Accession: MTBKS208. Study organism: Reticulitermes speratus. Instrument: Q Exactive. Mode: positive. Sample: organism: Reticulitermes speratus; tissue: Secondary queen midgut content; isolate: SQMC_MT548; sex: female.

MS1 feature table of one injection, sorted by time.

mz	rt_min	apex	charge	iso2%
767.4398	32.49	2.6e4	-	-
859.5314	32.53	7.2e4	-	-
706.4749	32.53	2.8e4	-	-
837.5514	32.53	2.3e4	-	-
350.3264	32.53	2.2e4	-	-
689.4971	32.56	6.2e4	-	-
832.2408	32.56	3.2e4	-	-
304.1928	32.56	3.1e4	-	-
304.2993	32.56	2.5e4	-	-
258.8994	32.58	3.6e4	-	-
452.3217	32.58	2.8e4	-	-
241.1224	32.58	2.7e4	-	-
520.5095	32.58	2.6e4	-	-
345.9393	32.58	2.3e4	-	-
712.4894	32.60	9.0e4	-	-
728.4622	32.60	5.3e4	-	-
304.2625	32.60	3.7e4	-	-
313.1433	32.60	2.5e4	-	-
336.8433	32.64	2.5e4	-	-
361.9128	32.68	2.6e4	-	-
702.5367	32.68	2.4e4	-	-
785.5888	32.71	8.2e4	-	-
705.4710	32.71	5.8e4	-	-
306.8942	32.71	2.3e4	-	-
722.5556	32.74	1.1e5	1	-
658.5103	32.74	3.6e4	-	-
809.5888	32.74	3.0e4	-	-
394.3528	32.74	2.8e4	-	-
289.2366	32.74	2.4e4	-	-
738.5289	32.78	5.8e4	1	-
345.1311	32.78	3.1e4	-	-
923.5021	32.81	9.7e4	1	-
907.5308	32.81	8.2e4	1	-
464.4229	32.81	5.1e4	-	-
739.5729	32.81	5.0e4	-	-
939.4757	32.81	4.2e4	-	-
274.2740	32.81	3.1e4	-	-
330.0084	32.81	2.8e4	-	-
250.1186	32.81	2.3e4	-	-
745.5864	32.85	4.4e4	-	-
728.5228	32.85	3.8e4	-	-
534.4888	32.89	7.3e4	-	-
287.0891	32.89	3.0e4	-	-
251.1640	32.89	3.0e4	-	-
448.3999	32.89	2.7e4	-	-
513.8429	32.89	2.3e4	-	-
360.9905	32.93	9.8e4	-	-
544.4573	32.93	5.6e4	-	-
657.5338	32.93	4.4e4	-	-
763.5318	32.93	3.9e4	-	-
574.4811	32.93	3.5e4	-	-
307.2560	32.93	2.9e4	-	-
234.9565	32.93	2.6e4	-	-
728.4633	32.96	1.2e5	1	-
750.4459	32.96	5.1e4	-	-
734.4713	32.96	4.5e4	-	-
377.0184	32.96	3.5e4	-	-
429.1504	32.96	2.3e4	-	-
698.5220	32.99	3.9e4	-	-
239.1277	32.99	3.5e4	-	-
727.5735	32.99	3.4e4	-	-
260.1535	32.99	3.4e4	-	-
761.2219	32.99	2.8e4	-	-
740.5771	32.99	2.6e4	-	-
387.9521	32.99	2.4e4	-	-
415.1751	32.99	2.3e4	-	-
762.5297	33.03	7.3e4	-	-
638.6083	33.03	4.8e4	-	-
842.5225	33.03	4.3e4	-	-
864.5132	33.03	3.9e4	-	-
880.4787	33.03	3.0e4	-	-
384.3472	33.07	5.4e4	-	-
947.5024	33.07	5.1e4	-	-
627.5350	33.07	4.4e4	-	-
687.2023	33.07	3.5e4	3	-
293.8840	33.07	3.0e4	-	-
224.9562	33.07	2.8e4	-	-
595.4916	33.11	7.1e4	-	-
848.5398	33.11	6.9e4	-	-
766.5599	33.11	6.6e4	-	-
322.8682	33.11	4.0e4	-	-
860.4957	33.11	3.8e4	-	-
858.4969	33.11	3.1e4	-	-
398.7620	33.11	2.9e4	-	-
249.1849	33.11	2.7e4	-	-
328.0112	33.11	2.5e4	-	-
281.0998	33.11	2.4e4	-	-
868.5930	33.14	6.7e4	1	-
457.2717	33.14	4.6e4	-	-
769.5544	33.14	3.8e4	-	-
611.4650	33.14	3.5e4	-	-
251.0369	33.14	2.7e4	-	-
393.0657	33.17	6.7e4	-	-
241.2036	33.17	3.9e4	-	-
304.1890	33.17	2.8e4	-	-
361.9127	33.17	2.3e4	-	-
297.2423	33.17	2.2e4	-	-
923.5041	33.21	1.3e5	1	-
830.5678	33.21	6.5e4	1	-
719.5442	33.21	4.9e4	-	-
919.4866	33.21	4.4e4	-	-
939.4775	33.21	3.5e4	-	-
907.5286	33.25	9.7e4	1	-
917.4841	33.25	3.7e4	-	-
340.0633	33.25	2.5e4	-	-
239.1641	33.25	2.3e4	-	-
512.5041	33.28	1.0e5	-	-
660.5527	33.32	1.1e5	-	-
790.5510	33.32	8.7e4	-	-
1000.2895	33.32	7.3e4	-	-
998.2910	33.32	7.1e4	-	-
524.5041	33.32	3.4e4	-	-
228.9786	33.32	2.8e4	-	-
681.5316	33.35	7.7e4	1	-
304.2299	33.35	7.2e4	-	-
846.5422	33.35	5.6e4	-	-
836.6005	33.35	4.9e4	-	-
328.0114	33.35	2.9e4	-	-
262.1652	33.35	2.6e4	-	-
718.5398	33.39	1.2e5	-	-
536.5039	33.39	1.1e5	-	-
696.4386	33.39	6.3e4	-	-
848.4816	33.39	5.8e4	-	-
512.3312	33.39	4.2e4	-	-
697.5042	33.39	4.2e4	-	-
760.4863	33.39	4.0e4	-	-
283.2253	33.39	3.0e4	-	-
369.1249	33.39	2.9e4	-	-
328.2847	33.39	2.8e4	-	-
225.1960	33.39	2.5e4	-	-
796.0767	33.43	1.2e5	2	-
936.5268	33.43	1.2e5	1	-
952.4991	33.43	9.5e4	-	-
888.5096	33.43	8.0e4	-	-
864.5266	33.43	6.0e4	-	-
828.5097	33.43	4.9e4	-	-
926.5248	33.43	4.6e4	-	-
452.3218	33.43	3.8e4	-	-
386.2537	33.43	3.7e4	-	-
285.2061	33.43	3.5e4	-	-
676.2989	33.43	3.2e4	-	-
226.0120	33.43	2.9e4	-	-
357.1310	33.43	2.8e4	-	-
227.2005	33.43	2.5e4	-	-
422.2903	33.43	2.4e4	-	-
533.3410	33.46	9.4e4	-	-
585.3553	33.46	8.1e4	-	-
922.4678	33.46	7.7e4	-	-
883.5109	33.46	6.7e4	-	-
880.4994	33.46	6.0e4	-	-
1011.5510	33.46	5.0e4	-	-
305.2424	33.46	4.5e4	-	-
357.3000	33.46	4.5e4	-	-
375.0063	33.46	2.3e4	-	-
595.4910	33.50	1.2e5	1	-
647.5492	33.50	9.9e4	-	-
812.5450	33.50	8.4e4	-	-
611.4656	33.50	8.1e4	-	-
590.5361	33.50	4.2e4	-	-
246.1701	33.50	2.9e4	-	-
444.4197	33.54	4.0e4	-	-
331.9738	33.54	3.0e4	-	-
332.0681	33.54	2.5e4	-	-
811.5298	33.57	7.5e4	-	-
747.6026	33.57	4.3e4	-	-
380.0168	33.57	4.1e4	-	-
727.5389	33.57	3.8e4	-	-
427.3924	33.57	2.4e4	-	-
724.5720	33.60	4.8e4	-	-
762.5293	33.60	3.6e4	-	-
415.1748	33.60	2.3e4	-	-
834.5255	33.64	2.4e4	-	-
524.5040	33.67	4.1e4	-	-
776.4611	33.67	3.6e4	-	-
241.2037	33.67	3.5e4	-	-
357.9272	33.67	2.6e4	-	-
580.4937	33.67	2.5e4	-	-
570.5093	33.70	5.0e4	-	-
832.5079	33.70	4.3e4	-	-
742.4785	33.70	3.8e4	-	-
372.8826	33.70	2.9e4	-	-
290.9128	33.70	2.4e4	-	-
727.5138	33.74	9.6e4	1	-
726.5051	33.74	6.6e4	-	-
761.2208	33.74	3.5e4	-	-
697.5036	33.74	3.0e4	-	-
395.2768	33.74	2.9e4	-	-
297.0824	33.74	2.9e4	-	-
222.1700	33.74	2.9e4	-	-
323.9572	33.74	2.2e4	-	-
804.4936	33.77	8.1e4	1	-
719.6066	33.77	6.0e4	1	-
294.8671	33.77	2.3e4	-	-
505.3810	33.81	4.0e4	-	-
304.1879	33.85	3.4e4	-	-
794.5658	33.88	5.5e4	-	-
894.6071	33.88	3.5e4	-	-
702.5371	33.88	2.7e4	-	-
756.5539	33.92	9.0e4	1	-
718.5750	33.92	6.4e4	-	-
